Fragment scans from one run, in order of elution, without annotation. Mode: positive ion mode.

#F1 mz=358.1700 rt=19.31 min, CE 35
114.965, 473 / 149.989, 306 / 162.948, 268 / 208.789, 1281 / 225.911, 225 / 240.975, 179 / 258.222, 787 / 258.911, 2559 / 277.117, 104 / 293.754, 468 / 294.898, 10000 / 340.185, 538 / 340.814, 4390

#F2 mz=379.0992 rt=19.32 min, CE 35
130.004, 308 / 201.000, 5566 / 209.071, 332 / 218.974, 3484 / 231.260, 380 / 232.038, 422 / 232.965, 301 / 234.031, 378 / 247.283, 1382 / 247.914, 358 / 251.214, 909 / 278.186, 404 / 288.998, 690 / 290.344, 626 / 291.053, 1859 / 314.123, 288 / 315.916, 570 / 319.097, 3059 / 321.199, 449 / 334.033, 1121 / 335.040, 873 / 336.078, 811 / 337.112, 693 / 345.032, 2156 / 351.295, 334 / 362.029, 431 / 363.110, 10000 / 364.084, 480

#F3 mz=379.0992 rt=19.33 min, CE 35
186.119, 1053 / 198.218, 460 / 199.041, 984 / 231.270, 519 / 242.937, 1594 / 247.019, 3420 / 248.112, 864 / 251.021, 3303 / 256.075, 1310 / 277.104, 944 / 278.061, 923 / 284.107, 523 / 289.976, 2162 / 291.307, 657 / 298.338, 901 / 301.054, 1561 / 304.260, 2410 / 316.143, 549 / 318.311, 617 / 319.761, 1064 / 323.037, 594 / 330.920, 503 / 333.045, 558 / 334.236, 4316 / 336.108, 10000 / 343.822, 894 / 361.283, 3108 / 362.198, 764

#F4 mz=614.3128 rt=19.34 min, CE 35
297.952, 2830 / 317.839, 997 / 406.084, 3887 / 422.028, 789 / 431.307, 4490 / 431.954, 2489 / 438.033, 1528 / 451.467, 10000 / 478.996, 2979 / 480.419, 8599 / 502.235, 6392 / 519.747, 1231 / 549.907, 8936 / 552.143, 1970 / 564.149, 1680 / 567.978, 1753 / 570.637, 867 / 572.525, 1869

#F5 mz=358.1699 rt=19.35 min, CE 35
114.995, 772 / 126.965, 208 / 132.974, 167 / 149.998, 258 / 162.958, 302 / 178.934, 279 / 208.774, 1398 / 226.012, 350 / 240.978, 189 / 258.195, 1128 / 258.983, 3298 / 276.942, 233 / 293.318, 394 / 295.074, 10000 / 339.844, 1375 / 340.874, 5410

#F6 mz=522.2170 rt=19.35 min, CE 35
165.026, 1896 / 182.086, 10000 / 314.184, 266 / 417.513, 177 / 442.001, 110 / 486.267, 162

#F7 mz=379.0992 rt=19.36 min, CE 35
149.198, 295 / 200.984, 4326 / 219.061, 4849 / 233.119, 320 / 234.202, 323 / 246.969, 331 / 248.264, 136 / 249.097, 418 / 251.178, 1114 / 263.032, 448 / 265.157, 269 / 275.198, 536 / 276.238, 203 / 290.736, 1150 / 313.087, 231 / 314.070, 1331 / 319.141, 2722 / 320.912, 632 / 323.007, 217 / 334.228, 890 / 335.205, 2205 / 336.868, 247 / 338.154, 329 / 344.413, 262 / 345.159, 3477 / 362.130, 1788 / 363.086, 10000 / 366.053, 433

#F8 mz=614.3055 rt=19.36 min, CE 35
321.881, 3987 / 335.322, 2703 / 366.339, 3311 / 405.158, 3618 / 406.199, 5898 / 437.389, 1871 / 442.823, 5332 / 454.047, 5479 / 468.080, 3250 / 480.209, 1448 / 482.248, 5049 / 509.295, 2952 / 517.000, 8159 / 529.900, 2766 / 538.069, 4673 / 547.032, 1313 / 595.720, 10000

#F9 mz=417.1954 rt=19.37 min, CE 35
213.229, 2332 / 273.061, 792 / 275.184, 910 / 295.882, 2791 / 301.273, 1047 / 313.014, 2629 / 314.262, 1134 / 319.374, 1284 / 323.157, 1581 / 324.940, 955 / 327.178, 2810 / 336.086, 1923 / 342.800, 3230 / 343.746, 1250 / 346.307, 1925 / 356.275, 3130 / 357.138, 3018 / 370.142, 1414 / 371.444, 2028 / 374.269, 728 / 374.964, 700 / 376.300, 1105 / 378.788, 1178 / 381.325, 3806 / 388.940, 4924 / 399.153, 10000 / 400.928, 1357 / 409.015, 3650

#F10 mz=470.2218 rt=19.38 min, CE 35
276.003, 1394 / 322.236, 355 / 335.974, 371 / 337.293, 136 / 360.061, 407 / 378.111, 1180 / 424.045, 10000 / 451.907, 301 / 459.917, 103

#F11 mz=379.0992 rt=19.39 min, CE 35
122.954, 431 / 130.034, 573 / 200.960, 3845 / 219.014, 3157 / 233.165, 492 / 247.108, 952 / 260.935, 337 / 263.200, 671 / 264.990, 461 / 275.084, 254 / 290.219, 356 / 290.926, 2097 / 292.220, 239 / 294.317, 266 / 295.075, 511 / 302.945, 286 / 305.280, 257 / 311.093, 496 / 319.029, 2080 / 320.960, 1646 / 325.818, 311 / 333.958, 1176 / 335.105, 1240 / 336.905, 606 / 343.789, 450 / 345.029, 2766 / 362.415, 2622 / 363.163, 10000

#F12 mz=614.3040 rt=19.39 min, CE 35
249.814, 4167 / 364.308, 3306 / 394.083, 6377 / 396.325, 2054 / 406.064, 10000 / 408.125, 3391 / 437.814, 2283 / 439.947, 1631 / 467.059, 3853 / 478.000, 2620 / 478.746, 5713 / 482.898, 8018 / 485.476, 3818 / 516.086, 2898 / 523.982, 3311 / 550.473, 8208 / 563.134, 2201 / 567.870, 3613 / 585.223, 2194 / 596.450, 4954

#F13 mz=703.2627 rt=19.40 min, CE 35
363.369, 3691 / 465.310, 3330 / 493.017, 5312 / 528.949, 5391 / 536.244, 10000 / 551.092, 2202 / 572.273, 8843 / 599.426, 2062 / 672.899, 5249

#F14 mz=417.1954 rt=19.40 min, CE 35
153.018, 723 / 166.991, 1140 / 197.234, 1261 / 208.873, 2551 / 227.785, 1681 / 255.267, 1627 / 268.851, 1299 / 273.074, 721 / 283.230, 1814 / 288.330, 1362 / 299.067, 1324 / 300.165, 2300 / 301.063, 2438 / 319.007, 2512 / 327.074, 3247 / 344.991, 5068 / 351.042, 1161 / 355.354, 1768 / 371.050, 5127 / 372.063, 1533 / 376.054, 4744 / 381.209, 5181 / 389.924, 1560 / 393.101, 4529 / 393.897, 4155 / 399.178, 10000 / 399.943, 934 / 408.015, 2416

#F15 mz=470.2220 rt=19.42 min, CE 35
275.935, 587 / 321.998, 319 / 323.095, 104 / 333.869, 251 / 336.047, 255 / 341.894, 157 / 360.201, 623 / 378.163, 1813 / 388.049, 231 / 406.115, 190 / 424.108, 10000

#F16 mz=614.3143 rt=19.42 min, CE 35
380.171, 1841 / 396.180, 762 / 410.188, 1278 / 429.458, 1517 / 437.948, 2155 / 444.076, 10000 / 447.017, 3054 / 479.790, 6108 / 481.437, 6646 / 496.332, 1305 / 509.855, 1405 / 533.923, 1550 / 548.892, 2852 / 568.119, 3574 / 584.110, 1948 / 595.908, 1641

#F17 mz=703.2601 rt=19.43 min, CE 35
317.126, 3645 / 339.344, 8389 / 363.424, 1841 / 395.327, 2854 / 511.400, 1989 / 527.148, 8994 / 536.402, 10000 / 537.362, 3645 / 547.270, 2264 / 557.145, 8027 / 569.192, 7505 / 572.409, 1652 / 679.774, 9326

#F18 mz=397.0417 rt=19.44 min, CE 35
189.003, 170 / 198.894, 519 / 216.890, 292 / 234.800, 168 / 244.983, 365 / 248.948, 4062 / 260.975, 4473 / 263.042, 5703 / 272.903, 1034 / 276.822, 560 / 279.037, 241 / 280.271, 235 / 280.984, 3452 / 285.004, 173 / 289.050, 815 / 291.127, 205 / 306.994, 10000 / 309.015, 849 / 332.933, 424 / 335.159, 5049 / 337.071, 385 / 351.073, 4592 / 353.115, 948 / 360.785, 554 / 366.405, 748 / 367.191, 1135 / 373.250, 175 / 378.999, 7075

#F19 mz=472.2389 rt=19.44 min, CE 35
174.914, 252 / 208.800, 215 / 264.236, 1504 / 276.197, 787 / 277.915, 275 / 279.069, 767 / 302.035, 765 / 323.133, 216 / 324.173, 980 / 337.695, 332 / 360.156, 481 / 362.115, 326 / 366.230, 215 / 367.342, 1385 / 367.998, 5728 / 372.903, 257 / 377.074, 329 / 380.245, 385 / 383.227, 312 / 395.145, 2014 / 405.855, 1260 / 424.043, 300 / 426.208, 10000 / 430.892, 379 / 448.486, 302 / 453.817, 1009 / 454.660, 216 / 457.518, 489

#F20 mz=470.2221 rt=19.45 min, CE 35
276.104, 864 / 304.891, 127 / 317.917, 132 / 322.168, 487 / 335.898, 624 / 360.102, 439 / 361.378, 107 / 378.204, 1796 / 382.425, 253 / 388.199, 199 / 404.195, 111 / 424.126, 10000 / 434.107, 118 / 452.097, 152

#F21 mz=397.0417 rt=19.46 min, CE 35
187.011, 477 / 235.053, 292 / 244.991, 204 / 248.927, 6001 / 261.012, 4990 / 263.035, 6538 / 273.015, 1001 / 277.018, 720 / 278.982, 258 / 280.936, 4951 / 289.036, 1030 / 290.929, 387 / 306.234, 961 / 306.918, 10000 / 309.057, 1105 / 315.039, 403 / 333.029, 516 / 335.039, 6299 / 336.814, 514 / 349.130, 225 / 351.053, 6162 / 353.127, 860 / 354.863, 183 / 360.759, 671 / 366.188, 961 / 367.108, 1107 / 378.349, 561 / 378.969, 8154

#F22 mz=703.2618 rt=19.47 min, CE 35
345.237, 3335 / 363.049, 10000 / 364.908, 1241 / 513.398, 7642 / 532.820, 2769 / 537.554, 1545 / 568.791, 6128 / 625.929, 1840 / 636.011, 6035 / 643.027, 2852 / 657.040, 2107 / 661.915, 1245 / 664.659, 2751

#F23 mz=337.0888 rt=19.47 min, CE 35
154.062, 610 / 156.012, 305 / 172.119, 489 / 175.090, 10000 / 188.971, 445 / 203.070, 757 / 212.114, 461 / 231.224, 617 / 233.055, 2428 / 235.131, 418 / 246.870, 1091 / 248.871, 322 / 251.089, 368 / 252.144, 1007 / 261.195, 543 / 263.068, 1610 / 265.017, 1763 / 273.306, 837 / 275.124, 729 / 276.899, 781 / 291.045, 2386 / 293.021, 4268 / 300.923, 1183 / 305.213, 1207 / 311.160, 522 / 314.035, 438 / 319.121, 9663 / 328.230, 624

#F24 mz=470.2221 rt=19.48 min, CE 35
182.138, 515 / 238.804, 262 / 258.878, 1040 / 264.075, 3867 / 278.088, 1993 / 287.196, 744 / 302.278, 828 / 323.161, 519 / 324.135, 1383 / 338.037, 435 / 339.132, 452 / 343.118, 860 / 347.891, 352 / 357.243, 923 / 367.950, 10000 / 374.161, 476 / 379.965, 989 / 386.313, 508 / 390.118, 266 / 395.082, 2661 / 407.332, 258 / 408.079, 333 / 409.977, 436 / 425.171, 1113 / 426.225, 9048 / 427.028, 270 / 449.122, 397 / 454.085, 1790

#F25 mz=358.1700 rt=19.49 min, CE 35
126.876, 578 / 144.864, 280 / 162.974, 321 / 180.016, 525 / 198.016, 468 / 228.252, 146 / 247.029, 149 / 256.240, 222 / 258.193, 284 / 258.971, 420 / 270.944, 253 / 276.014, 330 / 276.705, 513 / 278.975, 186 / 288.165, 399 / 288.988, 1572 / 295.310, 291 / 296.027, 226 / 296.937, 1044 / 306.862, 1159 / 314.099, 290 / 323.280, 231 / 324.824, 10000 / 330.181, 208 / 337.168, 520 / 340.721, 364 / 342.236, 1898 / 342.896, 5469

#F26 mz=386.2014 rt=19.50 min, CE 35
175.094, 546 / 182.155, 684 / 216.897, 573 / 221.983, 324 / 252.070, 629 / 254.212, 2612 / 259.247, 246 / 281.319, 6665 / 282.174, 3469 / 287.132, 1239 / 288.885, 554 / 295.327, 4822 / 303.310, 690 / 318.782, 1395 / 322.969, 1858 / 324.317, 3496 / 330.104, 416 / 338.980, 1316 / 340.090, 10000 / 341.010, 740 / 342.115, 879 / 345.042, 1008 / 355.244, 530 / 366.026, 1136 / 368.144, 7432 / 368.951, 956 / 372.314, 756

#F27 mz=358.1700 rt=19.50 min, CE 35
106.067, 442 / 114.875, 578 / 115.868, 313 / 150.126, 403 / 151.002, 775 / 196.175, 260 / 208.951, 878 / 209.987, 802 / 225.968, 336 / 226.898, 514 / 258.054, 239 / 258.954, 1382 / 259.816, 4763 / 271.070, 256 / 277.932, 944 / 295.126, 5522 / 296.014, 10000 / 297.255, 217 / 304.736, 237 / 310.877, 538 / 313.207, 1171 / 315.274, 297 / 317.209, 202 / 327.365, 258 / 338.977, 376 / 340.379, 6719 / 340.982, 2479 / 342.253, 1725

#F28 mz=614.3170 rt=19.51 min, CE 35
176.837, 450 / 362.233, 4993 / 391.939, 1743 / 431.846, 2323 / 443.252, 918 / 444.205, 3274 / 493.785, 2362 / 509.661, 10000 / 512.667, 3792 / 514.778, 3428 / 532.428, 2048 / 550.319, 814 / 567.662, 554 / 596.180, 2203

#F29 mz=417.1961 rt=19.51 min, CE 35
179.181, 878 / 188.951, 4465 / 237.087, 923 / 254.762, 971 / 268.940, 2073 / 282.302, 3196 / 283.266, 834 / 287.225, 1213 / 296.249, 848 / 312.700, 3909 / 316.395, 1447 / 318.731, 1539 / 320.730, 1054 / 324.673, 3020 / 332.134, 2341 / 339.880, 2876 / 345.301, 1011 / 350.112, 3120 / 361.389, 882 / 372.687, 2432 / 374.277, 4238 / 381.353, 2979 / 386.806, 1499 / 388.920, 1031 / 391.444, 830 / 393.806, 2832 / 399.078, 10000 / 400.006, 5801

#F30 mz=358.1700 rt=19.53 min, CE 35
127.094, 448 / 144.943, 451 / 162.951, 566 / 180.035, 374 / 198.083, 704 / 238.086, 254 / 250.134, 415 / 259.216, 600 / 261.144, 167 / 272.045, 424 / 276.703, 648 / 288.778, 1567 / 293.028, 161 / 294.209, 1733 / 295.824, 1207 / 296.734, 869 / 307.021, 1202 / 313.289, 160 / 314.032, 221 / 315.858, 362 / 319.262, 229 / 324.310, 2800 / 324.938, 10000 / 336.841, 172 / 339.020, 191 / 341.272, 1801 / 342.157, 2737 / 342.817, 7700

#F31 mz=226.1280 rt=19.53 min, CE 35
162.194, 166 / 163.046, 1152 / 180.038, 455 / 184.789, 146 / 208.882, 10000 / 209.961, 387

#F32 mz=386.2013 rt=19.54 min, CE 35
115.104, 1014 / 171.197, 2217 / 194.232, 1506 / 196.815, 702 / 229.202, 691 / 241.187, 1306 / 258.309, 1786 / 258.932, 942 / 281.925, 7788 / 284.188, 1335 / 291.850, 1483 / 294.986, 3042 / 305.141, 1123 / 308.160, 2725 / 314.302, 2323 / 324.074, 1335 / 326.152, 2374 / 327.650, 3098 / 340.376, 5986 / 341.749, 1377 / 344.948, 958 / 354.326, 1337 / 358.189, 1375 / 366.395, 2449 / 367.406, 2717 / 368.095, 10000 / 368.774, 700 / 371.270, 2693

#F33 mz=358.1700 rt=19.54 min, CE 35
114.999, 803 / 116.089, 225 / 175.123, 193 / 178.941, 212 / 182.090, 211 / 199.195, 106 / 210.053, 684 / 226.036, 175 / 227.023, 144 / 260.032, 1543 / 264.229, 176 / 271.048, 138 / 287.152, 179 / 294.865, 5190 / 296.016, 10000 / 297.123, 175 / 298.895, 365 / 302.216, 127 / 306.748, 154 / 313.004, 137 / 321.100, 173 / 323.374, 269 / 327.096, 356 / 331.403, 251 / 338.929, 164 / 339.860, 717 / 341.770, 5210 / 350.131, 229

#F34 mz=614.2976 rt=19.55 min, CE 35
271.979, 5942 / 364.162, 1311 / 383.295, 4978 / 406.082, 2776 / 432.885, 8252 / 437.363, 2510 / 444.274, 861 / 462.062, 2327 / 480.311, 3320 / 515.971, 7012 / 516.787, 2439 / 524.113, 1537 / 544.372, 1985 / 548.491, 3579 / 554.068, 2188 / 567.078, 1223 / 568.468, 2438 / 595.900, 10000 / 597.324, 1960

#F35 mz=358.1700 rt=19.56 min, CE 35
126.964, 303 / 144.837, 294 / 162.901, 516 / 180.050, 495 / 187.139, 170 / 198.113, 561 / 258.272, 268 / 259.039, 767 / 260.820, 438 / 271.132, 569 / 272.212, 318 / 276.896, 435 / 287.236, 210 / 288.951, 1669 / 292.743, 252 / 294.141, 675 / 294.970, 487 / 296.132, 497 / 297.160, 626 / 306.111, 222 / 306.741, 923 / 314.161, 404 / 315.974, 224 / 323.047, 188 / 324.195, 1068 / 324.907, 10000 / 342.284, 1426 / 342.959, 7290

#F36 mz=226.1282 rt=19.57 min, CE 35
162.952, 1082 / 180.099, 273 / 184.979, 129 / 208.100, 1641 / 208.927, 10000 / 209.979, 291

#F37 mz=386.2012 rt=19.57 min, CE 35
115.049, 2637 / 187.050, 423 / 223.944, 1254 / 227.901, 1600 / 254.157, 267 / 258.902, 1516 / 281.929, 10000 / 294.956, 3899 / 299.076, 350 / 311.365, 1169 / 313.946, 738 / 314.695, 1626 / 324.201, 1143 / 325.000, 948 / 339.308, 1888 / 341.266, 428 / 342.180, 2429 / 345.016, 378 / 361.231, 350 / 362.832, 1407 / 368.037, 7974 / 369.277, 1713 / 370.987, 653 / 377.325, 985

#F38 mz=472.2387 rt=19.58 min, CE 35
179.218, 326 / 262.881, 540 / 264.141, 2239 / 278.257, 787 / 294.903, 402 / 301.682, 900 / 324.142, 629 / 335.144, 289 / 337.201, 530 / 345.150, 696 / 358.282, 556 / 359.440, 334 / 361.805, 978 / 368.115, 10000 / 368.836, 417 / 370.670, 365 / 380.206, 1375 / 386.381, 323 / 395.100, 1685 / 396.042, 311 / 407.033, 489 / 425.309, 1340 / 426.060, 9985 / 427.223, 555 / 435.798, 1333 / 438.741, 471 / 442.035, 762 / 453.689, 356

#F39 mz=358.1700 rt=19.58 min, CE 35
114.914, 454 / 115.960, 432 / 133.031, 180 / 150.100, 200 / 208.895, 1345 / 209.944, 1453 / 211.042, 274 / 223.052, 201 / 226.280, 387 / 226.993, 593 / 230.057, 318 / 241.183, 237 / 243.075, 501 / 254.988, 222 / 257.801, 568 / 259.006, 1702 / 259.745, 2676 / 283.027, 196 / 284.835, 290 / 295.273, 7124 / 296.042, 10000 / 297.104, 179 / 312.975, 1074 / 315.316, 178 / 321.199, 187 / 328.190, 308 / 328.955, 176 / 341.688, 8931

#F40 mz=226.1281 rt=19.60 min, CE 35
162.860, 1021 / 180.006, 218 / 184.786, 217 / 195.936, 112 / 208.159, 2261 / 208.877, 10000 / 209.969, 201

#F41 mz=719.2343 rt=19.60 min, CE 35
468.686, 6343 / 500.147, 5835 / 519.181, 10000 / 557.916, 5322 / 559.150, 5503

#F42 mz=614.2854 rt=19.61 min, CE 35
274.975, 5688 / 388.036, 4695 / 406.169, 6440 / 431.240, 7256 / 432.121, 4080 / 462.460, 10000 / 480.105, 9092 / 482.194, 4014 / 493.288, 2494 / 509.658, 5806 / 518.047, 3198 / 519.157, 3228 / 527.220, 5264 / 541.685, 2010 / 546.885, 6396 / 566.196, 2007 / 568.133, 2064 / 569.284, 8115 / 593.031, 5845 / 595.122, 5557 / 597.357, 8140

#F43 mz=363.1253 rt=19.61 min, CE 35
197.008, 1097 / 200.148, 1569 / 207.035, 1296 / 229.225, 1650 / 231.021, 9277 / 255.074, 1277 / 257.275, 2291 / 261.047, 1182 / 271.213, 969 / 272.309, 1621 / 273.186, 6309 / 275.079, 4075 / 279.236, 2869 / 281.269, 4216 / 282.927, 6001 / 285.113, 1482 / 301.049, 6963 / 302.134, 2764 / 305.250, 1265 / 314.755, 3142 / 316.891, 5220 / 322.165, 1190 / 327.144, 1923 / 328.004, 2064 / 333.214, 3389 / 335.312, 1755 / 345.028, 10000 / 345.782, 1470

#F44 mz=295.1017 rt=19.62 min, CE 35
96.991, 3445 / 114.907, 6309 / 132.968, 2676 / 134.034, 465 / 145.046, 4185 / 163.062, 851 / 175.034, 1208 / 176.914, 690 / 190.214, 2196 / 191.079, 676 / 199.879, 750 / 204.905, 4814 / 208.996, 648 / 210.993, 671 / 214.135, 8452 / 227.953, 10000 / 228.789, 2776 / 232.979, 452 / 235.041, 942 / 241.079, 3394 / 247.058, 502 / 249.136, 3484 / 250.216, 2120 / 258.943, 6138 / 271.329, 2539 / 274.030, 555 / 276.259, 1351 / 277.099, 8105

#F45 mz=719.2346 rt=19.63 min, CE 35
584.819, 4915 / 585.928, 3892 / 621.913, 4407 / 671.920, 3716 / 685.389, 10000 / 703.502, 4045

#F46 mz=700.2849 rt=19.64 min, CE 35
226.115, 1326 / 360.010, 10000 / 445.925, 1787 / 492.330, 1324 / 528.439, 911 / 530.271, 6699 / 535.242, 809 / 554.778, 1169 / 565.175, 1003 / 566.245, 1740 / 567.671, 1947 / 595.976, 3057 / 602.113, 3215

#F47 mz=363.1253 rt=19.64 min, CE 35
123.111, 631 / 197.218, 720 / 201.088, 641 / 221.039, 647 / 227.933, 474 / 231.136, 5044 / 237.917, 775 / 246.990, 748 / 260.717, 2465 / 272.720, 6274 / 274.934, 3276 / 282.152, 1282 / 283.232, 1420 / 290.864, 1148 / 295.783, 2393 / 299.252, 649 / 300.976, 2803 / 303.024, 778 / 308.261, 675 / 310.290, 665 / 315.038, 2014 / 317.073, 3740 / 319.344, 1034 / 321.694, 471 / 332.696, 484 / 333.384, 1321 / 345.025, 10000 / 345.907, 651

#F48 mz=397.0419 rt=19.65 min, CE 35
203.090, 119 / 217.010, 324 / 234.202, 256 / 235.106, 286 / 246.865, 192 / 248.978, 4973 / 260.953, 4937 / 263.036, 5879 / 270.022, 124 / 273.048, 963 / 276.907, 707 / 278.881, 358 / 280.931, 5317 / 285.101, 119 / 289.095, 1128 / 291.067, 426 / 300.846, 206 / 306.911, 10000 / 308.988, 814 / 315.000, 165 / 333.113, 729 / 335.066, 7354 / 336.977, 351 / 351.006, 5269 / 353.097, 1156 / 366.288, 418 / 367.134, 898 / 378.977, 7217

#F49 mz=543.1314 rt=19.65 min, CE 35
182.162, 109 / 241.253, 148 / 277.178, 325 / 306.844, 563 / 335.150, 720 / 336.980, 235 / 363.101, 654 / 381.104, 10000 / 395.320, 105 / 396.915, 4246 / 409.090, 452 / 437.502, 159 / 461.995, 202 / 522.824, 122 / 524.958, 523 / 526.177, 111

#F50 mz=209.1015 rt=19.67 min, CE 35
71.092, 140 / 112.868, 179 / 119.042, 112 / 120.989, 254 / 123.075, 215 / 135.031, 109 / 139.051, 168 / 145.038, 691 / 147.076, 112 / 153.117, 550 / 162.953, 10000 / 167.181, 342 / 168.016, 1427 / 177.148, 555 / 178.918, 123 / 181.068, 595 / 185.874, 280 / 190.978, 3647 / 192.241, 283 / 193.092, 958 / 194.111, 195

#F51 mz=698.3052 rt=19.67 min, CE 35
313.337, 1157 / 453.485, 2878 / 494.704, 5420 / 527.835, 2091 / 554.884, 2153 / 599.979, 3877 / 652.217, 10000 / 655.771, 3230

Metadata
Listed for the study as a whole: Petroselinum crispum, blank sample
Instrument: LTQ-FT (Thermo Fisher Scientific)
Sample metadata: tissue: shoot; cultivar: Paramount; organism: Petroselinum crispum; treatment: cultivation shelf grown
Dataset: LC-MS analysis of parsley
